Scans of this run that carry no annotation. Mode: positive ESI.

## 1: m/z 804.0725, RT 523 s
| m/z | rel. int. |
|---|---|
| 348.864 | 50 |
| 606.218 | 50 |
| 745.563 | 100 |
| 746.535 | 50 |

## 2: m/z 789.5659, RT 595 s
| m/z | rel. int. |
|---|---|
| 156.112 | 6 |
| 753.611 | 25 |
| 766.551 | 19 |
| 766.567 | 19 |
| 789.554 | 93 |
| 789.570 | 100 |

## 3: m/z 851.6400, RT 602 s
| m/z | rel. int. |
|---|---|
| 793.570 | 67 |
| 793.582 | 76 |
| 793.594 | 81 |
| 793.609 | 47 |
| 851.630 | 100 |
| 851.651 | 84 |

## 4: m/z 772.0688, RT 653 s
| m/z | rel. int. |
|---|---|
| 760.576 | 32 |
| 760.592 | 32 |
| 760.604 | 21 |
| 761.562 | 27 |
| 761.582 | 32 |
| 761.594 | 29 |
| 772.063 | 100 |
| 772.079 | 73 |

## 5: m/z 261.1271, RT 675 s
| m/z | rel. int. |
|---|---|
| 59.064 | 2 |
| 70.066 | 2 |
| 71.087 | 2 |
| 113.061 | 2 |
| 149.025 | 2 |
| 149.027 | 2 |
| 156.087 | 2 |
| 165.161 | 2 |
| 166.911 | 2 |
| 176.024 | 2 |
| 178.071 | 2 |
| 200.950 | 2 |
| 200.962 | 2 |
| 200.966 | 2 |
| 200.974 | 5 |
| 202.025 | 2 |
| 202.047 | 2 |
| 217.038 | 2 |
| 229.097 | 2 |
| 261.125 | 40 |
| 261.127 | 48 |
| 261.130 | 100 |

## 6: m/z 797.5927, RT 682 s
| m/z | rel. int. |
|---|---|
| 786.569 | 30 |
| 786.576 | 70 |
| 786.584 | 86 |
| 786.596 | 93 |
| 786.604 | 91 |
| 786.616 | 62 |
| 797.587 | 100 |
| 797.603 | 64 |

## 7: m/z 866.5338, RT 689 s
| m/z | rel. int. |
|---|---|
| 749.527 | 6 |
| 784.179 | 6 |
| 786.571 | 21 |
| 786.594 | 36 |
| 786.606 | 60 |
| 786.614 | 30 |
| 806.504 | 12 |
| 808.596 | 9 |
| 864.529 | 6 |
| 866.524 | 76 |
| 866.537 | 73 |
| 866.545 | 100 |

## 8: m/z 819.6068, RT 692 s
| m/z | rel. int. |
|---|---|
| 543.424 | 4 |
| 761.568 | 18 |
| 767.839 | 4 |
| 785.602 | 4 |
| 789.333 | 4 |
| 819.595 | 100 |
| 819.603 | 59 |
| 819.611 | 77 |

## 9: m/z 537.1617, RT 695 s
| m/z | rel. int. |
|---|---|
| 281.039 | 5 |
| 282.056 | 8 |
| 342.016 | 8 |
| 504.096 | 8 |
| 520.130 | 13 |
| 537.158 | 53 |
| 537.165 | 100 |

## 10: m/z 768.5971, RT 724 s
| m/z | rel. int. |
|---|---|
| 57.042 | 4 |
| 291.024 | 4 |
| 706.953 | 4 |
| 720.576 | 8 |
| 768.588 | 88 |
| 768.604 | 100 |

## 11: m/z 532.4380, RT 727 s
| m/z | rel. int. |
|---|---|
| 143.012 | 7 |
| 329.206 | 11 |
| 329.219 | 28 |
| 347.208 | 7 |
| 395.127 | 7 |
| 515.397 | 74 |
| 515.407 | 100 |
| 515.414 | 68 |
| 515.430 | 47 |
| 515.436 | 29 |
| 515.449 | 11 |
| 532.437 | 78 |
| 532.443 | 63 |

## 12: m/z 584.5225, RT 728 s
| m/z | rel. int. |
|---|---|
| 285.240 | 20 |
| 311.261 | 16 |
| 313.271 | 16 |
| 339.295 | 24 |
| 549.465 | 20 |
| 549.478 | 36 |
| 549.485 | 56 |
| 549.491 | 28 |
| 549.501 | 28 |
| 567.498 | 16 |
| 584.520 | 88 |
| 584.530 | 100 |

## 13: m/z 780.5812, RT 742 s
| m/z | rel. int. |
|---|---|
| 59.062 | 5 |
| 362.275 | 5 |
| 485.282 | 5 |
| 486.282 | 5 |
| 638.563 | 5 |
| 639.452 | 5 |
| 639.531 | 5 |
| 639.581 | 5 |
| 665.668 | 5 |
| 671.905 | 5 |
| 674.849 | 5 |
| 778.152 | 5 |
| 780.585 | 100 |

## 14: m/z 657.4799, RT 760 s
| m/z | rel. int. |
|---|---|
| 59.068 | 6 |
| 601.531 | 11 |
| 622.404 | 6 |
| 622.492 | 6 |
| 627.196 | 6 |
| 636.547 | 6 |
| 657.474 | 88 |
| 657.481 | 100 |

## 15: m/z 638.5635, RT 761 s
| m/z | rel. int. |
|---|---|
| 339.297 | 10 |
| 340.290 | 10 |
| 603.510 | 13 |
| 603.517 | 16 |
| 603.527 | 16 |
| 603.537 | 19 |
| 621.517 | 13 |
| 621.528 | 16 |
| 638.558 | 73 |
| 638.565 | 100 |

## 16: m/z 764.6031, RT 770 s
| m/z | rel. int. |
|---|---|
| 184.075 | 5 |
| 254.778 | 5 |
| 259.263 | 5 |
| 614.330 | 5 |
| 616.998 | 5 |
| 640.896 | 5 |
| 641.505 | 5 |
| 652.487 | 5 |
| 663.261 | 5 |
| 674.336 | 5 |
| 698.810 | 5 |
| 702.703 | 5 |
| 704.037 | 5 |
| 706.488 | 5 |
| 720.918 | 5 |
| 728.574 | 11 |
| 764.594 | 78 |
| 764.606 | 100 |

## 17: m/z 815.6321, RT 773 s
| m/z | rel. int. |
|---|---|
| 184.074 | 4 |
| 728.536 | 9 |
| 741.710 | 4 |
| 755.860 | 4 |
| 790.600 | 9 |
| 815.621 | 81 |
| 815.633 | 100 |
| 815.641 | 54 |

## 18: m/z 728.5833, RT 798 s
| m/z | rel. int. |
|---|---|
| 89.055 | 4 |
| 624.795 | 4 |
| 640.992 | 4 |
| 666.747 | 4 |
| 668.488 | 4 |
| 676.880 | 4 |
| 677.226 | 4 |
| 684.348 | 4 |
| 711.543 | 7 |
| 726.348 | 7 |
| 728.573 | 78 |
| 728.585 | 62 |
| 728.592 | 100 |

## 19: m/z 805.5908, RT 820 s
| m/z | rel. int. |
|---|---|
| 386.268 | 8 |
| 800.656 | 10 |
| 805.592 | 74 |
| 805.601 | 100 |

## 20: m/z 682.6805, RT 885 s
| m/z | rel. int. |
|---|---|
| 59.064 | 10 |
| 622.865 | 10 |
| 647.613 | 10 |
| 682.678 | 63 |
| 682.686 | 100 |

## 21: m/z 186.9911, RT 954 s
| m/z | rel. int. |
|---|---|
| 59.066 | 6 |
| 88.027 | 18 |
| 104.993 | 11 |
| 127.956 | 11 |
| 145.097 | 18 |
| 169.963 | 100 |
| 169.969 | 82 |
| 186.992 | 35 |

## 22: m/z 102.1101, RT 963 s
| m/z | rel. int. |
|---|---|
| 58.070 | 21 |
| 60.049 | 90 |
| 60.084 | 100 |
| 74.098 | 46 |
| 74.106 | 15 |

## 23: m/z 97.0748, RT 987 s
| m/z | rel. int. |
|---|---|
| 55.071 | 3 |
| 56.049 | 7 |
| 56.061 | 7 |
| 57.040 | 3 |
| 68.053 | 3 |
| 80.046 | 3 |
| 82.053 | 3 |
| 97.073 | 69 |
| 97.076 | 79 |
| 97.078 | 100 |

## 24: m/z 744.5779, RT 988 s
| m/z | rel. int. |
|---|---|
| 685.169 | 10 |
| 744.567 | 55 |
| 744.575 | 70 |
| 744.586 | 100 |

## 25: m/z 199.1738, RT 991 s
| m/z | rel. int. |
|---|---|
| 98.978 | 39 |
| 111.115 | 71 |
| 157.096 | 39 |
| 157.972 | 80 |
| 158.009 | 100 |
| 158.013 | 90 |
| 199.170 | 71 |
| 199.174 | 80 |

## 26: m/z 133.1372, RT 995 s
| m/z | rel. int. |
|---|---|
| 58.024 | 3 |
| 58.071 | 3 |
| 86.093 | 11 |
| 86.097 | 7 |
| 86.101 | 7 |
| 87.099 | 11 |
| 87.104 | 14 |
| 88.027 | 7 |
| 91.096 | 7 |
| 116.142 | 3 |
| 133.140 | 100 |

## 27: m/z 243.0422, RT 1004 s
| m/z | rel. int. |
|---|---|
| 113.062 | 10 |
| 141.993 | 19 |
| 141.997 | 22 |
| 165.997 | 26 |
| 183.022 | 100 |
| 183.033 | 19 |
| 183.975 | 13 |
| 184.982 | 16 |
| 184.986 | 22 |
| 184.990 | 16 |
| 243.040 | 81 |
| 243.044 | 84 |

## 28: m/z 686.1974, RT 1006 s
| m/z | rel. int. |
|---|---|
| 581.923 | 12 |
| 686.193 | 100 |

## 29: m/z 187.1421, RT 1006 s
| m/z | rel. int. |
|---|---|
| 83.084 | 24 |
| 88.026 | 38 |
| 104.990 | 74 |
| 127.954 | 38 |
| 145.094 | 62 |
| 169.962 | 100 |
| 169.969 | 87 |
| 169.973 | 62 |
| 187.145 | 74 |

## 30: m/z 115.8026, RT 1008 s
| m/z | rel. int. |
|---|---|
| 72.083 | 6 |
| 74.098 | 100 |

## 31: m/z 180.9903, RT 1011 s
| m/z | rel. int. |
|---|---|
| 122.966 | 22 |
| 122.969 | 28 |
| 122.980 | 39 |
| 139.969 | 22 |
| 139.992 | 28 |
| 139.997 | 39 |
| 163.967 | 17 |
| 163.998 | 33 |
| 180.986 | 39 |
| 180.990 | 45 |
| 180.994 | 100 |

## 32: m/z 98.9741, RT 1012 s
| m/z | rel. int. |
|---|---|
| 54.987 | 9 |
| 57.047 | 5 |
| 58.067 | 5 |
| 80.973 | 5 |
| 80.981 | 5 |
| 98.974 | 100 |

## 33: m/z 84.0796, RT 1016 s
| m/z | rel. int. |
|---|---|
| 84.059 | 5 |
| 84.079 | 30 |
| 84.081 | 100 |
| 84.085 | 70 |

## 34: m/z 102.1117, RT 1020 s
| m/z | rel. int. |
|---|---|
| 58.071 | 23 |
| 60.047 | 85 |
| 60.084 | 100 |
| 74.094 | 27 |
| 74.098 | 44 |

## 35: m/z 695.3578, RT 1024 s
| m/z | rel. int. |
|---|---|
| 59.060 | 8 |
| 59.069 | 8 |
| 695.361 | 100 |

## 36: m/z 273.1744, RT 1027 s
| m/z | rel. int. |
|---|---|
| 171.100 | 15 |
| 214.996 | 23 |
| 215.000 | 31 |
| 215.004 | 100 |
| 215.010 | 31 |
| 273.173 | 69 |
| 273.178 | 62 |

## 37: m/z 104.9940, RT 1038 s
| m/z | rel. int. |
|---|---|
| 61.014 | 5 |
| 62.989 | 5 |
| 64.019 | 5 |
| 77.037 | 10 |
| 77.046 | 5 |
| 103.055 | 5 |
| 104.992 | 100 |
| 104.997 | 50 |

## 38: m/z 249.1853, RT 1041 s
| m/z | rel. int. |
|---|---|
| 118.123 | 16 |
| 132.136 | 72 |
| 132.139 | 100 |
| 161.093 | 16 |
| 249.186 | 33 |

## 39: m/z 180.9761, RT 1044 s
| m/z | rel. int. |
|---|---|
| 122.969 | 56 |
| 122.973 | 56 |
| 122.981 | 35 |
| 139.992 | 48 |
| 139.998 | 100 |
| 163.995 | 35 |
| 163.999 | 44 |
| 180.976 | 61 |

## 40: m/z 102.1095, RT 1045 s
| m/z | rel. int. |
|---|---|
| 58.068 | 18 |
| 60.049 | 100 |
| 60.084 | 89 |
| 74.097 | 33 |
| 74.099 | 43 |

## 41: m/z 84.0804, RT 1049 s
| m/z | rel. int. |
|---|---|
| 84.045 | 10 |
| 84.049 | 10 |
| 84.058 | 5 |
| 84.076 | 20 |
| 84.080 | 100 |
| 84.082 | 95 |
| 84.092 | 16 |
| 84.106 | 5 |

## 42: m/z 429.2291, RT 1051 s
| m/z | rel. int. |
|---|---|
| 59.067 | 100 |

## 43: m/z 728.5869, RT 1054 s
| m/z | rel. int. |
|---|---|
| 187.031 | 5 |
| 728.578 | 100 |
| 728.590 | 95 |

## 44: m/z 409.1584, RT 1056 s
| m/z | rel. int. |
|---|---|
| 351.164 | 11 |
| 351.172 | 17 |
| 392.281 | 11 |
| 409.160 | 100 |

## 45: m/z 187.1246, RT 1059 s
| m/z | rel. int. |
|---|---|
| 88.022 | 20 |
| 104.992 | 40 |
| 104.998 | 33 |
| 127.955 | 27 |
| 145.094 | 27 |
| 169.958 | 27 |
| 169.962 | 60 |
| 169.967 | 67 |
| 169.973 | 40 |
| 187.125 | 100 |

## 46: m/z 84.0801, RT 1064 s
| m/z | rel. int. |
|---|---|
| 56.070 | 4 |
| 84.081 | 100 |
| 84.084 | 68 |

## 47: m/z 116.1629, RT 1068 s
| m/z | rel. int. |
|---|---|
| 72.082 | 5 |
| 74.098 | 100 |

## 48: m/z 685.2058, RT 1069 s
| m/z | rel. int. |
|---|---|
| 117.113 | 4 |
| 356.081 | 9 |
| 430.086 | 9 |
| 685.198 | 55 |
| 685.206 | 100 |

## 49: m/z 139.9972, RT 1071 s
| m/z | rel. int. |
|---|---|
| 54.988 | 20 |
| 98.971 | 35 |
| 98.975 | 100 |
| 98.980 | 55 |
| 122.969 | 40 |
| 122.972 | 50 |
| 122.975 | 30 |
| 139.997 | 60 |

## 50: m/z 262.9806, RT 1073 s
| m/z | rel. int. |
|---|---|
| 104.987 | 10 |
| 104.992 | 22 |
| 132.138 | 16 |
| 164.921 | 13 |
| 204.977 | 10 |
| 262.980 | 64 |
| 262.984 | 100 |

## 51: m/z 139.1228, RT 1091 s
| m/z | rel. int. |
|---|---|
| 56.056 | 5 |
| 56.061 | 5 |
| 56.982 | 5 |
| 58.974 | 5 |
| 77.040 | 5 |
| 78.949 | 5 |
| 95.062 | 5 |
| 97.045 | 5 |
| 97.066 | 5 |
| 97.073 | 16 |
| 97.077 | 10 |
| 97.080 | 16 |
| 97.093 | 5 |
| 97.988 | 10 |
| 121.959 | 5 |
| 139.120 | 100 |

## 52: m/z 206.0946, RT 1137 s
| m/z | rel. int. |
|---|---|
| 146.914 | 44 |
| 146.918 | 100 |
| 146.923 | 28 |
| 149.021 | 47 |
| 149.025 | 39 |
| 150.022 | 32 |
| 150.027 | 82 |

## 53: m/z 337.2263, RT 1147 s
| m/z | rel. int. |
|---|---|
| 59.063 | 100 |
| 279.088 | 9 |
| 337.227 | 46 |

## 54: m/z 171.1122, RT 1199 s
| m/z | rel. int. |
|---|---|
| 58.070 | 32 |
| 60.051 | 32 |
| 84.078 | 32 |
| 85.098 | 32 |
| 89.059 | 32 |
| 89.068 | 32 |
| 107.088 | 65 |
| 171.111 | 100 |

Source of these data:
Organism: Homo sapiens
Preparation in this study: Plasma lipid extraction; UPLC (ACQUITY H-Class) coupled to TripleTOF 5600 mass spectrometer.
Clinical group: healthy control
Material: plasma
Data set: Comparable plasma lipid changes in patients with high-grade cervical intraepithelial neoplasia and patients with cervical cancer
Repository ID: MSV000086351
